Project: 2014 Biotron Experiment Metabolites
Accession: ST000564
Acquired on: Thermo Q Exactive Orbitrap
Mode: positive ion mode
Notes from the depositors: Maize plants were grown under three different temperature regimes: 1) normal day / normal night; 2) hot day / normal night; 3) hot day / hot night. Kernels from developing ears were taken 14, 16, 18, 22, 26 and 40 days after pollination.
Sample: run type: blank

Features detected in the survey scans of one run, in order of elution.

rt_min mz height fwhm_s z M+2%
16.05 562.4779 4.8e4 12 - -
16.05 102.0344 2.8e5 60 - -
16.06 85.0678 5.0e4 39 - -
16.06 83.0694 2.0e5 2 - -
16.06 461.4125 5.8e4 42 - -
16.06 98.0481 4.4e4 13 - -
16.06 706.5373 4.3e4 14 - -
16.07 98.9847 6.7e4 3 - -
16.07 561.4746 2.3e5 69 - -
16.07 83.0525 1.9e5 4 - -
16.08 83.0813 2.2e5 8 - -
16.10 83.0413 2.3e5 6 - -
16.12 89.5072 2.4e5 3 - -
16.12 84.0450 1.1e5 26 - -
16.12 126.0778 1.0e5 16 - -
16.12 101.0451 6.7e4 13 - -
16.13 383.3306 6.6e4 45 - -
16.13 86.0971 2.9e5 5 - -
16.15 421.2654 5.7e4 10 - -
16.15 123.0920 3.6e5 206 - -
16.17 89.5071 2.0e5 2 - -
16.17 113.5177 3.9e4 4 - -
16.18 85.0678 4.0e4 7 - -
16.19 140.1184 4.1e4 13 - -
16.20 86.0971 2.0e5 2 - -
16.23 83.0812 2.2e5 6 - -
16.23 86.0971 1.9e5 2 - -
16.23 126.0777 1.0e5 7 - -
16.26 798.5981 5.1e4 9 - -
16.26 357.3015 4.8e4 6 - -
16.26 337.2350 4.4e4 11 - -
16.27 83.0528 2.0e5 3 - -
16.27 101.0604 7.7e4 4 - -
16.27 315.2530 2.5e5 12 - -
16.27 86.0971 2.1e5 2 - -
16.28 370.3554 6.1e4 37 - -
16.28 83.0450 8.8e4 4 - -
16.29 407.2492 7.5e4 40 - -
16.29 255.2317 4.2e4 9 - -
16.29 763.5946 4.2e4 9 - -
16.30 83.0769 9.0e4 4 - -
16.30 792.5895 3.9e4 8 - -
16.30 567.4326 5.0e4 11 - -
16.31 83.0458 5.9e4 2 - -
16.32 86.0971 2.3e5 3 - -
16.32 83.0525 2.1e5 1 - -
16.32 804.5503 1.3e5 111 - -
16.32 83.0447 7.9e4 2 - -
16.32 316.2563 5.6e4 12 - -
16.33 89.5071 2.3e5 5 - -
16.33 83.0527 2.1e5 5 - -
16.34 98.9847 7.2e4 17 - -
16.35 746.5628 5.1e4 39 - -
16.35 185.0923 1.6e5 220 - -
16.35 83.0450 8.3e4 5 - -
16.35 422.2905 8.1e4 5 - -
16.35 427.2460 6.2e4 4 - -
16.35 795.0683 5.7e4 3 - -
16.36 89.5072 2.4e5 3 - -
16.36 127.1121 1.3e5 7 - -
16.37 86.0971 2.4e5 3 - -
16.38 83.0799 1.4e5 2 - -
16.38 83.0772 7.9e4 2 - -
16.39 369.3517 1.9e5 79 - -
16.40 452.2400 1.7e5 73 - -
16.40 430.3897 8.5e4 11 - -
16.40 420.7641 1.1e5 46 - -
16.41 89.5070 2.3e5 1 - -
16.41 284.2855 5.1e4 5 - -
16.42 357.3010 4.0e4 9 - -
16.42 98.5126 3.0e5 61 - -
16.42 453.2432 4.4e4 16 - -
16.44 83.0449 9.1e4 3 - -
16.45 83.0527 1.7e5 3 - -
16.45 86.0971 1.8e5 1 - -
16.46 89.5072 2.3e5 4 - -
16.46 436.2376 6.0e4 8 - -
16.47 805.5567 7.4e4 108 - -
16.49 84.0451 1.1e5 7 - -
16.49 98.9847 8.5e4 12 - -
16.50 83.0530 1.9e5 3 - -
16.50 90.5074 5.7e4 2 - -
16.50 83.0808 2.2e5 4 - -
16.51 110.5222 3.3e5 34 - -
16.51 86.0972 2.1e5 3 - -
16.52 744.5542 3.4e5 70 1 -
16.52 89.5071 2.2e5 3 - -
16.53 733.5591 1.1e5 80 - -
16.53 102.5360 4.4e4 3 - -
16.55 784.0767 8.3e4 8 - -
16.56 86.0971 2.6e5 8 - -
16.56 126.0777 9.2e4 12 - -
16.56 83.0773 8.9e4 3 - -
16.56 83.0459 6.2e4 2 - -
16.56 83.0803 2.0e5 2 - -
16.57 84.0450 1.1e5 9 - -
16.59 124.0509 1.3e5 96 - -
16.59 567.4328 4.0e4 8 - -
16.59 143.0817 2.2e5 209 - -
16.61 283.2829 1.4e5 7 - -
16.61 89.5072 2.7e5 6 - -
16.62 110.5191 6.3e4 21 - -
16.62 98.9847 5.4e4 1 - -
16.64 109.0765 4.0e5 23 - -
16.64 126.0777 8.7e4 4 - -
16.65 732.5552 2.3e5 108 - -
16.65 422.2906 4.4e4 5 - -
16.66 815.6373 2.0e5 133 - -
16.66 599.1591 8.0e4 13 1 -
16.66 798.0949 4.7e4 7 - -
16.66 772.5488 4.2e4 12 1 -
16.67 834.5989 8.6e4 56 - -
16.67 772.6199 6.9e4 43 - -
16.67 545.4514 4.4e4 6 - -
16.68 98.9847 6.2e4 14 - -
16.68 184.0735 4.5e4 42 - -
16.68 109.5246 4.3e4 5 - -
16.68 419.7552 4.2e4 5 - -
16.68 225.1348 3.9e4 7 - -
16.68 837.6194 5.7e4 8 - -
16.68 796.5833 4.5e4 9 - -
16.69 132.0355 4.7e4 3 - -
16.70 406.7485 1.4e5 45 1 -
16.70 111.0751 6.0e4 25 - -
16.70 172.1528 4.9e4 19 - -
16.71 128.1436 6.8e4 38 - -
16.72 126.0777 1.1e5 4 - -
16.72 171.1493 3.8e5 1018 - -
16.72 784.0762 7.2e4 6 - -
16.72 797.5909 6.6e4 2 - -
16.72 132.1021 3.9e4 16 - -
16.73 800.6175 1.5e5 131 - -
16.73 766.5745 1.0e5 66 1 -
16.73 814.6869 6.1e4 6 - -
16.73 210.1026 5.4e4 4 - -
16.73 105.0718 4.6e4 2 - -
16.74 166.0978 3.6e5 139 - -
16.74 86.0971 2.6e5 7 - -
16.74 774.5975 6.3e4 22 1 -
16.74 809.0849 5.5e4 4 - -
16.74 802.6284 4.5e4 2 - -
16.74 728.5585 4.2e4 8 - -
16.74 734.5686 1.5e5 132 - -
16.74 461.3305 7.5e4 11 - -
16.74 781.0541 3.9e4 4 - -
16.76 189.1137 8.9e4 35 - -
16.76 634.5622 5.5e4 25 - -
16.76 138.0552 4.5e4 3 - -
16.76 139.1231 4.4e4 6 - -
16.77 766.5362 4.3e4 10 - -
16.77 109.0765 4.9e5 6 - -
16.77 102.0777 4.0e4 2 - -
16.78 89.5072 2.5e5 10 - -
16.78 210.1026 4.2e4 8 - -
16.78 165.1138 4.1e5 103 1 -
16.78 836.6152 1.0e5 63 - -
16.79 421.2656 8.0e4 2 - -
16.79 114.0554 5.1e4 2 - -
16.79 195.1233 4.3e4 3 - -
16.79 812.6160 3.8e5 116 1 -
16.79 85.0767 2.7e5 40 - -
16.79 745.5950 1.9e5 147 - -
16.79 85.0678 6.7e4 29 - -
16.79 98.0480 4.8e4 2 - -
16.80 807.5723 2.7e5 39 - -
16.80 845.6563 1.7e5 34 1 -
16.80 832.5841 7.3e4 15 - -
16.80 165.1023 5.5e4 10 - -
16.80 111.5224 4.9e4 6 - -
16.80 84.0450 1.4e5 6 - -
16.80 768.5883 9.5e4 70 - -
16.80 112.0622 9.3e4 44 - -
16.80 735.5739 7.5e4 132 - -
16.81 790.6172 7.6e4 62 - -
16.81 124.0761 6.0e4 33 - -
16.81 128.0456 4.1e4 6 - -
16.81 763.5951 4.1e4 6 - -
16.81 770.0632 4.0e4 3 - -
16.81 123.0533 3.9e4 11 - -
16.81 79.0298 6.5e4 18 - -
16.81 154.0976 5.0e4 19 - -
16.82 86.0971 3.3e5 4 - -
16.82 89.5071 2.0e5 2 - -
16.82 80.0503 1.6e5 70 - -
16.82 89.0716 1.0e5 7 - -
16.82 99.0922 7.1e4 8 - -
16.82 143.1180 4.8e4 8 - -
16.82 209.9460 4.7e4 4 - -
16.83 119.0607 1.9e5 29 - -
16.83 746.6038 1.4e5 132 - -
16.83 125.1077 1.3e5 33 - -
16.83 126.0775 8.8e4 1 - -
16.83 188.1182 4.5e4 2 - -
16.83 167.1181 4.1e4 9 - -
16.83 835.6010 4.0e4 3 - -
16.83 824.5570 4.0e4 4 - -
16.84 770.6071 1.7e5 127 - -
16.84 139.0868 9.9e4 31 - -
16.84 849.5416 5.8e4 6 - -
16.84 230.1402 4.5e4 5 - -
